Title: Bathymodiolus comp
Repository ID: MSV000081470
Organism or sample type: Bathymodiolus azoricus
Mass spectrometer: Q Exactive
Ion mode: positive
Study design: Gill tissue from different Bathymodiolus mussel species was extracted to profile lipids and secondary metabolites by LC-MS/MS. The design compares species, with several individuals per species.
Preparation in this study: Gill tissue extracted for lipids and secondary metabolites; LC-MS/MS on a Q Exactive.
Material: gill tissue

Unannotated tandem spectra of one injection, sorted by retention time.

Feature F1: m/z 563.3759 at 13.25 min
563.3767:999 184.0734:188 104.1074:82 185.0783:10 415.3602:8 520.4982:7 385.0764:7 290.8183:6

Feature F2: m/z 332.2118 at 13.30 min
270.2697:999 332.2122:790 98.9845:418 269.2666:291 304.8644:255 260.8747:223 268.2634:137 271.2723:98 303.8675:86 286.8535:82

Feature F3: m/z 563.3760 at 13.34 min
563.3769:999 184.0732:187 104.1073:83 403.3092:7 67.0597:7 124.0686:7 290.2495:7 282.1712:6 60.0815:6 215.0658:6

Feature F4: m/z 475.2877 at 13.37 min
223.9475:999 86.0969:578 429.2804:486 241.0013:341 133.0869:322 81.0706:319 327.1448:305 340.0803:294 89.0606:292 221.9509:291

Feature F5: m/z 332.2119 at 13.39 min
270.2697:999 332.2123:789 98.9846:473 269.2666:274 304.8645:221 260.8746:187 271.2721:99 268.2634:98 303.8670:81 240.2686:69

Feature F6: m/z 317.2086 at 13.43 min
258.8772:999 302.8668:905 256.2272:601 288.8430:542 317.2106:393 299.1982:216 284.8564:201 240.8657:118 303.8670:114 259.8789:97

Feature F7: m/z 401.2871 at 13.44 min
401.2875:999 168.0767:218 127.0325:183 357.1404:146 202.0647:113 201.0570:59 234.0366:50 170.0921:34 358.1439:28 181.0859:22

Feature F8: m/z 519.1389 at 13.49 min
299.0614:999 167.0555:461 91.0578:349 473.2379:332 344.9760:318 491.2534:208 149.0449:156 475.2546:146 184.0737:120 281.0507:111

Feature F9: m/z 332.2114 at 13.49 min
270.2698:999 332.2123:743 98.9846:363 269.2666:302 304.8646:237 260.8747:205 268.2633:116 271.2726:112 303.8668:86 286.8540:78

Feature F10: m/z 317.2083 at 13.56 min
258.8772:999 302.8670:925 256.2271:564 288.8428:508 317.2103:498 284.8563:216 299.1975:211 240.8657:184 303.8667:126 259.8779:90

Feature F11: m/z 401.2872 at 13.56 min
401.2874:999 168.0766:258 127.0325:221 357.1400:162 202.0648:113 234.0363:67 67.0090:55 170.0917:46 201.0569:43 181.0858:40

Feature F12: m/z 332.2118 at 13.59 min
270.2697:999 332.2123:763 98.9845:424 269.2666:280 304.8645:244 260.8748:201 268.2631:114 271.2723:99 303.8671:77 286.8545:76

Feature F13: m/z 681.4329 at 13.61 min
681.4321:999 171.8440:9 602.7136:9 241.8438:8 409.1979:8 478.5732:8 410.1987:8 532.3668:8 286.6952:7 86.9545:7

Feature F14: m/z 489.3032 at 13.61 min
489.3011:999 333.1735:32 353.1469:17 248.9076:14

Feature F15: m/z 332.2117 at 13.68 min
270.2697:999 332.2123:880 98.9846:418 269.2665:292 304.8645:282 260.8745:215 268.2633:122 271.2727:96 303.8671:88 286.8539:74

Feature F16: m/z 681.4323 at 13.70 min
681.4332:999 352.9897:12 405.2355:12 232.1531:11 650.0641:11 103.1291:10 230.7665:9

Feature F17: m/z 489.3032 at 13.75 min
489.3010:999 362.7831:58 351.1529:17 86.0963:16 221.0797:14 90.9886:12

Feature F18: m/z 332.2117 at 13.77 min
270.2699:999 332.2125:806 98.9845:379 269.2668:284 304.8647:232 260.8748:194 268.2635:101 303.8677:92 271.2728:86 259.8781:75

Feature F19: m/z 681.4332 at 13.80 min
681.4329:999 344.8296:8 275.7533:7 247.9932:7 306.6824:7 67.0198:6

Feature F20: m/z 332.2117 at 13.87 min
270.2697:999 332.2122:819 98.9845:431 269.2664:283 304.8644:259 260.8747:236 268.2633:113 271.2722:95 303.8667:89 240.2683:66

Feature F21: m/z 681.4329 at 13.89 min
681.4328:999 409.1966:14 514.3191:11 447.4980:9 325.2347:8 149.1470:8 154.1945:8 275.0218:8 510.7107:8 233.8977:7

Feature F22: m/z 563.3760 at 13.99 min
563.3766:999 184.0733:130 104.1074:33 236.8833:8 500.0795:7 185.0780:7 233.9660:6 272.8761:6 56.0421:5

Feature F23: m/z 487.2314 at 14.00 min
487.2304:999 367.2826:21 360.7861:17 59.0499:17 142.9383:16 246.9104:14 215.0253:12 101.0602:12 463.4905:10 312.2007:10

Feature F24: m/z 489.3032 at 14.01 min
489.3028:999 362.7823:31 336.8019:18 86.0971:15

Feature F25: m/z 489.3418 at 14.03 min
489.3437:999 362.7829:48 317.1435:46 480.6933:30 223.0562:24 86.0968:24 117.0663:23 301.0992:23 300.9516:23 256.2241:22

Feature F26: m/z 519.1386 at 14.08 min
299.0612:999 167.0553:472 91.0578:283 344.9761:280 359.0287:159 149.0448:149 281.0510:107 300.0624:101 239.0956:99 184.0734:54

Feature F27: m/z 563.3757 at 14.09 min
563.3767:999 184.0732:145 104.1073:50 381.2241:8 222.1753:6 102.8693:6 67.0467:6

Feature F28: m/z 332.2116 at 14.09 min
270.2697:999 332.2123:851 98.9845:443 269.2667:264 304.8644:261 260.8746:232 268.2634:123 303.8674:95 271.2724:92 286.8539:82

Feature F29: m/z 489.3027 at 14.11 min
489.3012:999 362.7817:30 336.8017:16 374.0407:15 285.0501:14 183.0688:13 139.1541:12

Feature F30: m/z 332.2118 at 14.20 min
270.2698:999 332.2124:856 98.9846:407 269.2666:296 304.8646:296 260.8748:250 268.2634:116 303.8669:103 271.2728:98 259.8774:74

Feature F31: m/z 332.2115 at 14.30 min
270.2698:999 332.2123:932 98.9845:460 304.8645:339 269.2665:300 260.8748:266 268.2634:127 303.8673:111 286.8539:97 271.2731:93

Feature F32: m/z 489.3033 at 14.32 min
489.3026:999 362.7823:32 336.8034:18 86.0971:17 334.8019:17 248.9077:16 124.1477:14 96.1156:14 129.1011:14 340.9198:13

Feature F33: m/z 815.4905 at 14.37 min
815.4897:999 559.2511:136 683.4453:81 560.2551:27 777.3016:8 91.0581:8 627.4053:8 541.4525:7 642.1401:7 427.2108:7

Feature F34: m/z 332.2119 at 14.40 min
270.2697:999 332.2124:858 98.9846:454 304.8647:298 269.2667:285 260.8747:246 268.2632:119 271.2725:94 303.8668:93 286.8531:82

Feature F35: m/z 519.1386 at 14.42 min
299.0612:999 167.0557:413 91.0581:255 344.9757:218 359.0274:150 149.0447:133 300.0617:107 281.0505:106 73.0473:72 239.0947:61

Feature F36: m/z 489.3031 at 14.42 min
489.3020:999 146.9818:76 285.2420:69 362.7820:26 431.2188:25 86.0968:24 336.8036:19 306.3217:14 248.9070:14 392.1411:14

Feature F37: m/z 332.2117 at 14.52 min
270.2697:999 332.2124:917 98.9846:448 304.8647:319 269.2667:309 260.8747:286 303.8678:113 268.2633:111 286.8537:99 271.2728:84

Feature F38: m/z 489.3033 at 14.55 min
489.3018:999 146.9816:196 285.2413:150 66.9593:93 362.7816:65 431.2172:60 86.0970:52 66.9633:24 368.8446:22 336.8048:20

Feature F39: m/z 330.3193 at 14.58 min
268.2634:999 269.2667:628 98.9846:141 302.8669:40 258.8774:32

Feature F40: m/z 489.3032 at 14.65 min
489.3021:999 146.9814:123 285.2422:79 336.8049:32 86.0966:28 431.2155:26 362.7806:20 373.1385:16 375.0537:15 394.2540:15

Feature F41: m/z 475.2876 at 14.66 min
475.2816:999 223.9478:41 89.0603:41 362.7810:28 107.0855:24 86.0973:24 333.2389:22 353.1223:21 120.9666:20 366.7731:20

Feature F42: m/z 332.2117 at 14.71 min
270.2698:999 332.2123:962 98.9846:461 304.8644:317 269.2667:289 260.8747:286 303.8672:114 268.2629:111 259.8778:98 271.2725:94

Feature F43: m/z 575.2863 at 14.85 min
575.2830:999 270.8776:60 455.3355:32 519.9756:16 113.0510:14 118.8899:14 245.7860:14 174.1940:14

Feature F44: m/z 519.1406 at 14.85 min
299.0627:999 167.0564:472 91.0582:299 344.9767:231 149.0456:135 300.0641:127 239.0967:115 281.0515:106 184.0743:97 359.0313:90

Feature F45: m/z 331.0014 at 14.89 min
269.2668:999 98.9846:245 268.2634:154 270.2699:111 302.8670:73 258.8773:67

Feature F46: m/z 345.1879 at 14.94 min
284.2584:999 345.1884:999 283.2462:108 285.2612:71 266.2473:70 255.1563:56 287.1468:46 229.1049:42 273.1674:39

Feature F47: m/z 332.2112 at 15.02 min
270.2697:999 332.2123:971 98.9845:469 304.8642:303 269.2665:281 260.8746:261 268.2631:108 271.2728:102 303.8665:90 286.8532:85

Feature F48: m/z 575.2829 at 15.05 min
575.2805:999 270.8757:132 455.3354:27 475.2532:25 418.4308:21 481.7531:21 350.8328:21

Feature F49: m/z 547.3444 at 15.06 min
547.3434:999 274.8716:355 89.0599:39 256.8611:31 272.8747:26 260.2615:19 326.8333:18 259.8359:18 322.6959:18

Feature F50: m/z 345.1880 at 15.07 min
284.2580:999 345.1880:992 283.2456:101 266.2468:95 255.1571:68 287.1454:65 285.2615:61 273.1661:50 89.0601:33 283.2816:32

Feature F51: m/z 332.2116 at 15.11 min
332.2123:999 270.2697:973 98.9845:503 304.8643:358 260.8748:300 269.2667:261 268.2632:118 286.8537:116 303.8672:115 271.2727:105

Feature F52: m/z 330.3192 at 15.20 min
268.2633:999 269.2666:645 98.9846:179 302.8669:50 258.8769:35

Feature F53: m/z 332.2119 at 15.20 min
270.2698:999 332.2124:938 98.9846:484 304.8645:361 260.8748:322 269.2668:261 303.8667:118 268.2635:114 259.8783:98 271.2728:97

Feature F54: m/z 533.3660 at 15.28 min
533.3604:999 221.9506:180 285.2424:118 277.9749:31 50.0041:25

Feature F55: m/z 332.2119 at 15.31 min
270.2697:999 332.2123:981 98.9846:517 304.8645:357 260.8746:284 269.2667:282 268.2631:111 271.2727:107 303.8669:107 259.8775:102

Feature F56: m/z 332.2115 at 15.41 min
332.2122:999 270.2698:917 98.9846:530 304.8644:304 269.2667:285 260.8748:239 303.8674:126 268.2636:104 286.8541:101 259.8777:94

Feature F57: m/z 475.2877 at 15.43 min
475.2823:999 429.2851:45 241.0021:31 95.0859:29 67.0549:29 336.8026:28 81.0705:24 340.7979:24 431.2149:21 303.0183:20

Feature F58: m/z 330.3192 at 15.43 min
268.2633:999 269.2665:773 98.9845:190 302.8669:54 258.8771:45 270.2696:36

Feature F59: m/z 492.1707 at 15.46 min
225.9462:999 281.9723:402 184.0734:265 104.1073:182 223.9470:160 224.9486:97 243.9573:95 207.9353:57 366.7771:32

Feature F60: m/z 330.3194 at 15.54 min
268.2633:999 269.2666:631 98.9845:145 302.8666:43 258.8772:35

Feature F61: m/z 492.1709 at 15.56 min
225.9461:999 281.9722:505 184.0732:141 224.9484:141 223.9475:141 243.9569:105 280.9753:87 279.9735:58 104.1074:51 207.9361:46

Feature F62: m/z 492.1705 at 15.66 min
225.9461:999 281.9723:488 223.9472:159 224.9482:151 243.9564:98 184.0734:72 280.9751:72 263.9617:53 207.9354:52 104.1072:47

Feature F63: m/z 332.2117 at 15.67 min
332.2125:999 270.2699:950 98.9846:490 304.8645:386 260.8748:323 269.2668:257 303.8675:114 268.2633:107 286.8539:101 271.2727:96

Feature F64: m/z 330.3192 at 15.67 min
268.2634:999 269.2667:779 98.9846:185 302.8667:62 258.8773:41 270.2696:34

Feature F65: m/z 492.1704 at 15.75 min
225.9461:999 281.9724:444 224.9487:131 223.9471:125 243.9569:88 280.9747:71 184.0732:60 207.9359:48 279.9739:45 263.9623:45

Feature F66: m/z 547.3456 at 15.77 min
274.8726:999 184.0736:310 133.0856:246 428.8453:222 62.0790:143

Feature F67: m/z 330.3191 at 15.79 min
268.2632:999 269.2665:603 98.9845:139 302.8668:39 258.8770:31

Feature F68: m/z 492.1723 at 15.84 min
225.9461:999 281.9722:461 223.9473:137 224.9485:123 243.9573:85 280.9743:58 279.9742:43 263.9618:38 207.9364:38 184.0737:34

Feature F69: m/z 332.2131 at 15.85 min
332.2124:999 270.2698:845 98.9846:507 304.8644:334 260.8747:328 269.2668:244 303.8672:123 286.8541:94 268.2631:94 271.2726:94

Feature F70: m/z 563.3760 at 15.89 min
563.3769:999 184.0735:115 104.1075:53 66.9273:48 537.0568:7 250.8562:6 431.4139:6

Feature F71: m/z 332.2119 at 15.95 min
332.2123:999 270.2698:978 98.9846:476 304.8646:387 260.8749:296 269.2668:270 268.2634:119 303.8669:116 286.8542:99 271.2729:96

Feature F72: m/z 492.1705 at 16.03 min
225.9461:999 281.9723:415 224.9486:158 104.1073:130 223.9473:128 243.9568:105 432.2193:71 184.0735:62 280.9751:58 207.9359:46

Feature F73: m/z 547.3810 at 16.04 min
529.3141:999 274.8736:676 89.0603:288 241.1593:282 349.2539:228

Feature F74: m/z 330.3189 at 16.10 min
268.2632:999 269.2666:759 98.9845:189 302.8668:54 258.8771:41 270.2698:32

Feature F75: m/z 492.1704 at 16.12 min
225.9461:999 281.9722:478 224.9489:142 104.1073:130 223.9471:123 432.2202:105 243.9565:95 279.9727:58 263.9620:54 280.9745:54

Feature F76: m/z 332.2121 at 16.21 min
332.2124:999 270.2699:883 98.9846:450 304.8645:338 269.2670:265 260.8749:264 268.2634:110 303.8677:104 286.8545:95 271.2729:84

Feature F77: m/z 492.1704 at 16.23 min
225.9461:999 281.9722:480 223.9475:152 224.9486:139 104.1072:107 243.9568:99 432.2228:77 280.9738:59 263.9612:58 184.0738:47

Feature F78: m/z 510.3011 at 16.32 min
510.3011:999 421.1654:98 429.3341:87 89.0600:29 233.1549:25 439.1785:23 59.0499:21 361.3541:19 69.0708:19 158.8716:18

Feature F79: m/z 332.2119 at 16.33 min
332.2123:999 270.2698:975 98.9846:450 304.8643:360 260.8747:301 269.2668:278 303.8680:120 268.2629:106 286.8533:103 259.8779:100

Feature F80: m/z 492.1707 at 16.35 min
225.9460:999 281.9723:545 223.9471:188 224.9483:152 243.9562:113 104.1070:106 184.0735:87 280.9756:81 279.9738:60 432.2199:56

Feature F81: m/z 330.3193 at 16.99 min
268.2635:999 269.2668:574 98.9846:128 302.8670:34

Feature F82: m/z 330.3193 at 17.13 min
268.2635:999 269.2668:729 98.9846:186 302.8671:52 258.8774:41 270.2701:33

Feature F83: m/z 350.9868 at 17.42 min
101.0601:999 290.2451:863 350.9870:490 274.9794:422 139.0153:332 272.9817:271 274.8723:263 196.9750:103 59.0499:97 57.0706:56

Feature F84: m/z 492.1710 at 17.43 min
225.9461:999 281.9723:480 183.0530:204 224.9487:131 223.9473:125 311.2577:90 243.9566:85 184.0732:82 280.9747:63 263.9620:47

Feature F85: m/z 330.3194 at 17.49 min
268.2635:999 269.2668:615 98.9847:153 302.8671:49 258.8774:39

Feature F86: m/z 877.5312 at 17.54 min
311.2583:999 285.2428:292 67.0040:140 312.2609:83 62.0609:38 81.0708:31

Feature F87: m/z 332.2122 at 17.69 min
332.2126:999 270.2699:919 98.9847:456 269.2669:268 304.8649:266 260.8750:238 268.2632:105 303.8678:96 286.8546:84 271.2730:81

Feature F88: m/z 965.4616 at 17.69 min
311.2581:999 471.1488:411 357.9433:365 453.1373:290 594.1581:246 344.9601:162 277.9770:134 607.1375:113 301.9170:111 221.9498:95

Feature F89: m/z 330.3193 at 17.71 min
268.2635:999 269.2668:626 98.9846:147 302.8672:36

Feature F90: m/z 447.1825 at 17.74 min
447.1830:999 405.2016:421 429.1705:147 228.9785:146 172.9523:115 285.2424:114 311.1891:95 149.0233:85 210.9674:85 387.1932:76

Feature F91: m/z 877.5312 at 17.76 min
311.2581:999 285.2424:295 312.2620:110 67.0543:81 286.2478:32

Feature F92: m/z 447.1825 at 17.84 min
447.1832:999 405.2021:331 228.9786:165 429.1702:154 172.9524:112 311.1893:106 149.0234:106 285.2428:100 210.9678:82 246.9892:54

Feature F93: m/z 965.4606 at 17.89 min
311.2580:999 357.9429:484 471.1487:476 453.1387:301 594.1558:217 344.9580:211 277.9768:148 319.9268:116 607.1377:108 312.2626:100

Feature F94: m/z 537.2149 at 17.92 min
323.1348:999 432.1602:586 447.1826:545 308.1427:380 477.1380:317 259.2060:312 448.1872:187 221.9510:169 238.9646:138 299.0618:129

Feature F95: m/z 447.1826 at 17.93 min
447.1833:999 405.2018:266 429.1702:160 228.9786:151 172.9524:106 311.1897:96 285.2427:93 210.9680:86 149.0235:65 391.1557:58

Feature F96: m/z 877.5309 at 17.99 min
311.2581:999 285.2423:278 312.2610:104

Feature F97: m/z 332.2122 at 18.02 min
332.2126:999 270.2700:861 98.9846:525 304.8649:282 269.2669:244 260.8748:229 268.2638:100 286.8539:96 303.8675:96 271.2728:89

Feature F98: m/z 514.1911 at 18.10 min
221.9505:999 277.9767:535 471.1482:344 453.1378:331 218.9396:294 451.1225:229 299.1348:211 397.1125:141 469.1331:114 239.9611:91

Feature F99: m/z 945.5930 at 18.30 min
104.1074:999 184.0734:767 494.3248:277 476.3150:124 86.0970:46 311.2591:36

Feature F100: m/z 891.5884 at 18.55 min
465.2765:999 104.1072:217 466.2786:147 449.3037:119
